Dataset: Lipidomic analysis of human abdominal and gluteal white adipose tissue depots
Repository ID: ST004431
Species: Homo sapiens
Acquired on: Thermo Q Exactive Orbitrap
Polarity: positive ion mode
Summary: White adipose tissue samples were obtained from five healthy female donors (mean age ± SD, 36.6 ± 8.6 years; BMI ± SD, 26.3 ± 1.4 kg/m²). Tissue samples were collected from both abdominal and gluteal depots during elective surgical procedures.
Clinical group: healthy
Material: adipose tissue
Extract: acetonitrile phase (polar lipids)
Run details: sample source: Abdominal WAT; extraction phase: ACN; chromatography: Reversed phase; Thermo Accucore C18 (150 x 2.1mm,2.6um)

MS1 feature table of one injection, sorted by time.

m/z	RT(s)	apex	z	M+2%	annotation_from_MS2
547.400	567	8.4e5	1	-
355.285	567	8.2e5	1	-	C21H39O4+
762.529	569	2.9e6	1	-	C40H77NO10P+
700.235	569	1.6e6	1	46
569.382	569	8.7e5	1	-
790.576	569	7.0e5	1	-	PC O-38:7, C46H80NO7P [M+H]+
764.561	572	3.7e6	1	-
812.545	575	3.5e6	1	14
536.167	575	1.0e6	1	32
808.585	586	2.1e7	1	-
706.538	586	1.8e7	1	11	PC 30:0, C38H76NO8P [M+H]+
788.543	586	1.5e7	1	12	C42H78NO10P [M+H]+
740.559	586	4.4e6	1	-	PC O-34:4, C42H78NO7P [M+H]+
830.567	586	3.7e6	1	-
728.520	586	3.0e6	1	-
810.527	586	2.6e6	1	-	C42H78NNaO10P+
764.523	586	1.1e6	1	-	C43H75NO8P+
832.508	586	1.0e6	1	-
703.575	588	1.5e8	1	10
782.569	588	1.1e8	1	-
732.554	588	6.4e7	1	11
725.557	588	3.0e7	1	10
804.551	588	1.9e7	1	-
738.647	588	1.7e7	1	10
754.536	588	1.0e7	1	-
760.629	588	3.4e6	1	15
793.544	588	2.0e6	1	-
872.538	588	1.7e6	1	-
820.525	588	1.3e6	1	95
765.054	588	1.2e6	-	-
834.601	588	8.8e5	1	-	PC 40:6, C48H84NO8P [M+H]+
779.543	588	7.5e5	2	-
729.570	588	7.5e5	1	-
726.059	588	7.4e5	-	-
748.528	588	7.3e5	1	-	C43H75NO7P+
770.510	588	7.1e5	1	-	C43H74NNaO7P+
737.641	588	6.9e5	-	-
740.046	588	6.6e5	-	-
722.512	591	2.6e6	1	-	C41H73NO7P+
536.504	597	1.1e6	1	-
558.487	597	1.1e6	1	-
784.584	599	9.3e7	1	13
806.566	599	1.4e7	1	-
729.592	599	4.9e6	1	12	SM 36:2;O2, C41H81N2O6P [M+H]+
790.575	599	4.1e6	1	-	PC O-38:7, C46H80NO7P [M+H]+
874.555	599	1.4e6	1	-
751.573	599	8.5e5	1	-	C41H81N2O6P [M+Na]+
728.563	599	8.0e5	-	-	C41H78NO7P [M+H]+
812.555	599	7.1e5	1	-
822.540	599	6.7e5	-	-
758.570	602	4.6e8	1	12	C42H81NO8P+
780.551	602	6.8e7	1	-	C42H80NNaO8P+
848.539	602	7.1e6	1	13
781.053	602	4.5e6	1	14
796.525	602	3.7e6	1	15	C42H80KNO8P+
769.560	602	2.1e6	2	-
865.529	602	1.7e6	1	15
794.060	602	1.5e6	-	-
916.527	602	1.1e6	1	16
838.510	602	9.1e5	1	49
753.055	602	7.2e5	2	-
740.524	605	5.2e6	1	-	C41H75NO8P+
814.559	605	3.1e6	1	17
758.643	605	2.5e6	1	7
766.538	605	2.4e6	1	-	C43H77NO8P+
698.512	605	1.1e6	1	-	C39H73NO7P+
758.663	605	7.7e5	-	-
717.591	610	8.0e5	-	-	SM 35:1;O2, C40H81N2O6P [M+H]+
810.600	618	5.2e6	1	13	PC 38:4, C46H84NO8P [M+H]+
742.539	618	2.3e6	1	-	C41H76NO8P [M+H]+
774.544	618	7.5e5	1	-
716.524	621	4.6e6	1	9	C39H75NO8P+
748.529	621	3.6e6	1	-
832.583	621	7.1e5	1	-
753.614	624	1.5e8	1	12
775.595	624	2.1e7	1	11
792.590	624	1.1e7	1	-	C46H83NO7P+
752.608	624	9.7e6	-	-
788.556	624	8.4e6	1	-
843.583	624	2.2e6	1	12
814.572	624	1.6e6	1	-
727.573	624	1.1e6	1	-	C39H81N2O6P [M+Na]+
509.505	624	8.4e5	1	-	C32H65N2O2+
776.098	624	7.5e5	-	-
766.575	626	5.5e7	1	-	C44H81NO7P+
705.591	626	6.7e6	1	11	SM 34:0;O2, C39H81N2O6P [M+H]+
774.590	626	1.7e6	-	-
429.373	626	7.6e5	-	-	C29H49O2+
746.571	629	7.7e6	1	11
716.560	629	7.4e6	1	-	PC O-32:2, C40H78NO7P [M+H]+
690.544	629	2.8e6	1	-	C38H77NO7P+
840.575	629	1.2e6	1	21
738.542	629	1.0e6	1	-
720.555	632	5.0e6	1	10	C39H79NO8P+
796.585	632	1.9e6	1	-	C45H83NO8P+
490.426	632	1.7e6	1	-	alpha-TOCHOPHERYL ACETATE, C31H52O3 [M+NH4]+
768.552	632	8.2e5	1	-
518.457	632	7.0e5	1	-
794.605	634	8.6e6	1	-	PC O-38:5, C46H84NO7P [M+H]+
717.592	634	2.6e6	1	-	SM 35:1;O2, C40H81N2O6P [M+H]+
816.586	634	1.1e6	1	-
774.254	640	9.2e5	1	58
742.575	642	1.2e8	1	-
768.590	642	2.8e7	1	-	PC O-36:4, C44H82NO7P [M+H]+
764.556	642	1.4e7	1	-	C42H80NO7P [M+Na]+
750.544	642	1.1e7	1	12	C43H77NO7P+
772.528	642	1.2e6	1	-
711.567	642	1.0e6	1	-
832.544	642	8.6e5	1	-
724.529	645	4.0e7	1	-	C41H75NO7P+
746.511	645	4.6e6	1	-
572.489	645	2.4e6	1	7	TG 30:0, C33H62O6 [M+NH4]+
577.445	645	1.9e6	1	8
768.494	645	1.5e6	1	15
692.559	645	8.1e5	1	15	PC O-30:0, C38H78NO7P [M+H]+
727.538	645	8.0e5	-	-
663.455	648	1.4e8	1	11	Tris(2,4-di-tert-butylphenyl)phosphate, C42H63O4P [M+H]+
680.481	648	9.3e7	1	11
708.512	648	5.5e7	1	13
685.436	648	4.7e7	1	11
790.560	648	2.0e7	1	-
701.410	648	1.3e7	1	14
772.585	648	6.6e6	1	-	C43H83NO8P+
694.497	648	5.4e6	1	12
723.511	648	4.5e6	-	-
812.542	648	3.8e6	1	13
726.463	648	2.7e6	1	10
718.574	648	2.1e6	1	11	PC O-32:1, C40H80NO7P [M+H]+
674.513	648	1.5e6	1	-
834.524	648	1.2e6	1	31
736.544	648	1.0e6	1	-
722.530	648	8.3e5	-	-
794.568	648	7.2e5	-	-
721.508	648	6.8e5	-	-
610.185	650	6.2e6	1	37
834.601	650	4.8e6	1	-	PC 40:6, C48H84NO8P [M+H]+
780.591	650	1.2e6	1	-	C45H82NO7P [M+H]+
770.605	653	1.4e7	1	9
726.540	658	5.2e6	-	-	C41H76NO7P [M+H]+
744.590	661	2.9e7	1	11
700.528	664	2.8e7	1	11	C39H75NO7P+
722.510	664	4.4e6	-	-	C39H74NNaO7P+
744.496	664	1.6e6	1	-
798.598	664	7.5e5	1	-
756.591	667	3.1e6	1	-	C43H83NO7P+
783.069	669	4.1e6	1	-
738.544	669	1.7e6	1	-	C42H77NO7P+
867.546	669	1.6e6	1	-
796.620	669	1.4e6	1	-
795.573	669	1.4e6	2	-
840.526	669	1.1e6	1	39
792.554	669	1.1e6	1	-
730.575	669	8.1e5	1	-
760.586	672	3.8e8	1	12	C42H82NO8P [M+H]+
782.567	672	5.8e7	1	-	C42H82NNaO8P+
850.554	672	7.1e6	1	14
798.541	672	3.3e6	1	19
771.575	672	1.8e6	2	-
761.532	672	1.4e6	1	-
807.575	672	1.3e6	2	-
918.542	672	8.8e5	1	-
770.061	672	8.2e5	-	-
810.601	675	5.4e7	1	17	C46H84NO8P [M+H]+
734.571	675	5.2e7	1	11
832.583	675	7.3e6	1	-
756.553	675	6.8e6	1	-
836.616	675	2.2e6	1	16
900.571	675	8.1e5	1	-
537.396	677	1.0e7	1	4
532.440	677	5.9e6	1	4
515.414	677	2.2e6	-	-
560.472	677	1.9e6	1	-
553.370	677	1.5e6	1	-
751.548	677	1.2e6	-	-
824.537	677	7.0e5	1	-
772.522	677	6.8e5	1	-
727.548	680	2.3e6	1	-
538.520	680	2.0e6	1	-
748.526	680	8.0e5	1	-
520.510	680	7.7e5	-	-
731.608	683	1.4e7	1	10	SM 36:1;O2, C41H83N2O6P [M+H]+
560.502	683	2.0e6	1	-
753.589	683	1.4e6	1	17	C41H83N2NaO6P+
744.555	685	3.6e6	1	-
746.569	685	1.3e6	1	-
714.545	685	1.1e6	1	-	C40H77NO7P+
757.624	688	4.0e6	1	11	C43H86N2O6P+
740.522	688	1.1e6	1	-
786.602	691	2.1e8	1	13	C44H85NO8P+
808.583	691	3.5e7	1	-
718.539	691	6.7e6	1	11
876.570	691	3.7e6	1	14
824.558	691	1.8e6	1	18	C44H84KNO8P+
809.084	691	1.6e6	1	-
738.544	691	1.6e6	1	-	PC O-34:5, C42H76NO7P [M+H]+
893.563	691	8.7e5	1	-
797.590	691	7.6e5	2	-
779.606	691	6.7e5	1	-
768.556	693	1.7e7	1	14
790.535	693	2.4e6	1	12
